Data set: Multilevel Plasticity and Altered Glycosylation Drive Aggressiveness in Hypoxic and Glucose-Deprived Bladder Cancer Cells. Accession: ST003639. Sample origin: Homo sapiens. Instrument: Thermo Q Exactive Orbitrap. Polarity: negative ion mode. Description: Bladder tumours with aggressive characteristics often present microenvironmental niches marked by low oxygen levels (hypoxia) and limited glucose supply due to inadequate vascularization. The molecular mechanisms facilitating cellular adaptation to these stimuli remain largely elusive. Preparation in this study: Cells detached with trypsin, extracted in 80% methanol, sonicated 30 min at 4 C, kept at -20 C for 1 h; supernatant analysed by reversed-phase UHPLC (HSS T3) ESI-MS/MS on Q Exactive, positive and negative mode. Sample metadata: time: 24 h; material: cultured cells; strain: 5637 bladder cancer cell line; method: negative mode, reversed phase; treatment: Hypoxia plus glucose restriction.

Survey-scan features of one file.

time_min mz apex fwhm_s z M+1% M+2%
10.24 284.2684 5.4e4 118 - - -
10.28 339.2102 2.7e5 5 - - -
10.28 671.2699 2.6e5 4 - - -
10.28 487.2303 2.4e5 4 - - -
10.28 112.9919 2.2e5 45 - - -
10.28 388.2116 1.9e5 4 - - -
10.28 116.9342 7.7e4 31 - - -
10.28 125.8993 6.2e4 8 - - -
10.28 349.2062 5.3e4 11 - - -
10.28 299.2235 5.0e4 13 - - -
10.31 134.9035 2.9e5 22 - - -
10.31 136.8980 1.2e5 22 - - -
10.33 183.0033 1.7e5 60 - - -
10.35 285.0088 6.1e4 77 - - -
10.37 182.9749 1.7e5 66 - - -
10.40 139.0062 3.5e5 24 - - -
10.40 183.0001 1.2e5 26 - - -
10.40 182.9967 8.5e4 43 - - -
10.42 257.9977 3.7e5 77 - - -
10.42 116.9344 9.9e4 18 - - -
10.42 136.9006 9.3e4 8 - - -
10.42 115.9265 5.7e4 46 - - -
10.42 133.0134 4.5e4 78 - - -
10.44 172.0392 4.8e5 74 - - -
10.44 134.8843 3.2e5 15 1 12 33
10.44 367.2443 2.9e5 4 - - -
10.44 174.0362 1.8e5 63 - - -
10.44 401.2921 1.2e5 5 - - -
10.44 307.9948 8.0e4 55 - - -
10.44 299.1983 6.7e4 105 - - -
10.44 172.0024 6.5e4 66 - - -
10.46 134.8859 2.8e5 9 - - -
10.46 291.2338 2.6e5 4 - - -
10.46 112.9785 2.1e5 26 - - -
10.46 136.8987 1.2e5 22 - - -
10.46 146.0012 1.0e5 22 - - -
10.46 199.0135 6.1e4 167 - - -
10.46 146.9552 5.0e4 69 - - -
10.49 225.0358 2.6e5 57 - - -
10.49 112.9906 2.1e5 20 - - -
10.49 115.9127 6.0e4 26 - - -
10.49 499.9490 5.5e4 32 - - -
10.51 241.2177 3.3e5 8 - - -
10.51 112.9773 2.3e5 20 - - -
10.51 348.9750 5.2e4 61 - - -
10.51 255.0103 4.7e4 44 - - -
10.51 248.9528 4.4e4 18 - - -
10.51 465.9876 4.3e4 31 - - -
10.51 144.9813 4.3e4 27 - - -
10.55 366.9856 1.2e5 61 - - -
10.55 146.0189 1.2e5 15 - - -
10.55 273.0211 8.2e4 38 - - -
10.55 161.0575 5.6e4 95 - - -
10.55 268.0059 5.3e4 30 - - -
10.55 141.9325 4.8e4 27 - - -
10.55 118.0221 4.7e4 31 - - -
10.55 145.0008 4.3e4 32 - - -
10.55 501.9459 4.2e4 32 - - -
10.55 248.9947 4.2e4 16 - - -
10.58 146.0212 1.1e5 8 - - -
10.58 347.0131 7.6e4 9 - - -
10.58 125.8992 7.0e4 19 - - -
10.58 118.0077 5.6e4 19 - - -
10.58 118.0230 5.4e4 9 - - -
10.58 141.9135 5.0e4 18 - - -
10.60 299.2600 6.5e4 5 - - -
10.60 112.9714 5.1e4 27 - - -
10.60 178.9935 4.6e4 78 - - -
10.62 401.2920 2.7e5 7 - - -
10.62 391.2635 1.9e5 4 - - -
10.62 161.8843 5.7e4 37 - - -
10.62 443.2778 4.6e4 109 - - -
10.64 133.0513 7.0e4 104 - - -
10.66 578.3499 5.6e5 5 1 31 -
10.66 267.2337 3.5e5 7 1 15 -
10.66 145.9946 9.2e4 34 - - -
10.71 761.5561 4.8e5 11 1 50 15
10.71 112.9980 1.8e5 11 - - -
10.71 734.5374 1.4e5 11 1 47 40
10.71 744.5660 6.4e4 11 - - -
10.71 178.8150 6.0e4 40 - - -
10.73 242.1766 1.7e5 5 - - -
10.73 136.9960 1.1e5 338 - - -
10.73 169.8770 8.7e4 36 - - -
10.73 223.7985 6.6e4 62 - - -
10.75 243.8998 1.9e5 51 - - -
10.75 221.8749 4.5e4 25 - - -
10.78 112.9538 4.2e4 16 - - -
10.80 125.8993 1.1e5 12 - - -
10.80 182.9851 8.5e4 29 - - -
10.80 245.8954 8.1e4 62 - - -
10.82 604.3659 2.7e5 5 1 33 -
10.84 142.9232 5.7e5 24 - - -
10.84 301.0945 4.8e4 8 - - -
10.84 133.0148 4.7e4 19 - - -
10.86 241.8204 4.6e4 26 - - -
10.86 176.8169 4.4e4 21 - - -
10.89 242.1766 2.7e5 7 - - -
10.89 132.0308 1.5e5 320 - - -
10.89 125.8992 1.2e5 7 - - -
10.89 350.1266 7.9e4 5 - - -
10.91 136.8978 1.1e5 12 - - -
10.93 179.8833 4.2e4 19 - - -
10.95 331.2653 5.7e5 7 - - -
10.95 142.0151 6.4e4 16 - - -
10.95 200.8588 5.2e4 26 - - -
10.95 116.9229 4.9e4 28 - - -
10.97 98.6146 4.8e4 5 - - -
11.00 113.9880 3.9e5 97 - - -
11.00 227.9740 2.3e5 76 - - -
11.00 146.0161 9.6e4 18 - - -
11.00 262.0100 7.7e4 83 - - -
11.00 130.9434 5.4e4 38 - - -
11.00 158.0466 4.4e4 17 - - -
11.02 100.9326 5.0e5 48 - - -
11.02 162.9132 4.5e5 42 - - -
11.02 132.9227 3.6e5 43 - - -
11.02 113.9253 3.1e5 46 - - -
11.02 159.9191 1.8e5 75 - - -
11.02 301.2393 1.5e5 7 - - -
11.02 194.8555 1.4e5 42 - - -
11.02 351.2219 1.1e5 5 - - -
11.02 163.9114 1.0e5 43 - - -
11.02 340.2118 7.9e4 5 - - -
11.02 101.9327 6.7e4 34 - - -
11.02 279.1645 5.6e4 24 - - -
11.02 141.9169 4.4e4 35 - - -
11.02 133.9229 4.3e4 24 - - -
11.02 150.0415 4.2e4 64 - - -
11.04 235.9886 3.4e5 45 - - -
11.04 125.8991 1.2e5 21 - - -
11.04 258.9016 5.3e4 21 - - -
11.04 762.5432 4.1e4 11 - - -
11.06 196.8529 1.2e5 52 - - -
11.06 112.9541 4.7e4 13 - - -
11.06 122.0351 4.4e4 30 - - -
11.06 198.8505 4.2e4 34 - - -
11.08 114.9332 5.6e5 47 - - -
11.08 118.9260 4.0e5 43 - - -
11.08 169.8770 1.9e5 18 - - -
11.08 117.9182 1.9e5 46 - - -
11.08 598.5186 1.0e5 21 - - -
11.08 134.9353 9.6e4 33 - - -
11.08 142.0150 9.4e4 12 - - -
11.08 253.0761 8.3e4 64 - - -
11.08 151.0064 7.4e4 68 - - -
11.08 248.9964 6.6e4 16 - - -
11.08 574.9588 6.5e4 7 - - -
11.08 876.5085 5.8e4 26 - - -
11.08 141.9289 5.8e4 30 - - -
11.08 212.9109 5.7e4 38 - - -
11.08 722.5152 4.9e4 25 - - -
11.08 829.5747 4.2e4 10 - - -
11.10 134.9037 2.3e5 7 - - -
11.10 134.8982 1.4e5 41 - - -
11.10 112.9879 1.3e5 35 - - -
11.10 160.9734 8.5e4 46 - - -
11.10 158.9865 7.1e4 22 - - -
11.10 163.9172 5.0e4 26 - - -
11.13 134.8858 2.8e5 26 - - -
11.13 191.9888 2.0e5 297 - - -
11.13 216.8539 1.7e5 34 - - -
11.13 136.8978 1.6e5 24 - - -
11.13 165.9346 1.0e5 47 - - -
11.13 280.9839 4.3e4 9 - - -
11.15 169.9282 1.2e5 60 - - -
11.15 201.9061 1.1e5 46 - - -
11.15 136.8819 9.2e4 33 - - -
11.15 114.9890 8.7e4 71 - - -
11.15 115.9128 7.1e4 37 - - -
11.15 115.9240 5.6e4 24 - - -
11.15 134.0352 4.7e4 12 - - -
11.17 112.9773 2.4e5 18 - - -
11.17 317.2260 1.7e5 7 - - -
11.17 134.8992 1.6e5 43 - - -
11.17 327.2550 1.6e5 5 - - -
11.17 562.3611 1.0e5 7 - - -
11.17 299.2599 1.0e5 18 - - -
11.17 134.8519 1.0e5 38 - - -
11.17 116.9336 9.9e4 35 - - -
11.17 203.8185 5.9e4 85 - - -
11.17 221.8007 4.8e4 42 - - -
11.17 737.5392 4.7e4 13 - - -
11.17 200.0326 4.7e4 69 - - -
11.17 297.9857 4.3e4 14 - - -
11.17 173.8954 4.2e4 8 - - -
11.19 112.9906 2.0e5 13 - - -
11.19 112.9524 7.0e4 53 - - -
11.19 112.9814 6.9e4 9 - - -
11.19 195.0333 4.9e4 38 - - -
11.19 170.9964 4.3e4 14 - - -
11.21 164.9859 6.7e4 29 - - -
11.21 348.9448 4.1e4 20 - - -
11.24 212.9792 6.1e4 41 - - -
11.24 95.9157 5.5e4 10 - - -
11.24 728.5336 4.6e4 17 - - -
11.26 248.9513 9.8e4 25 - - -
11.26 293.1408 6.2e4 47 - - -
11.30 393.2790 4.1e5 5 - - -
11.30 403.3076 3.2e5 5 - - -
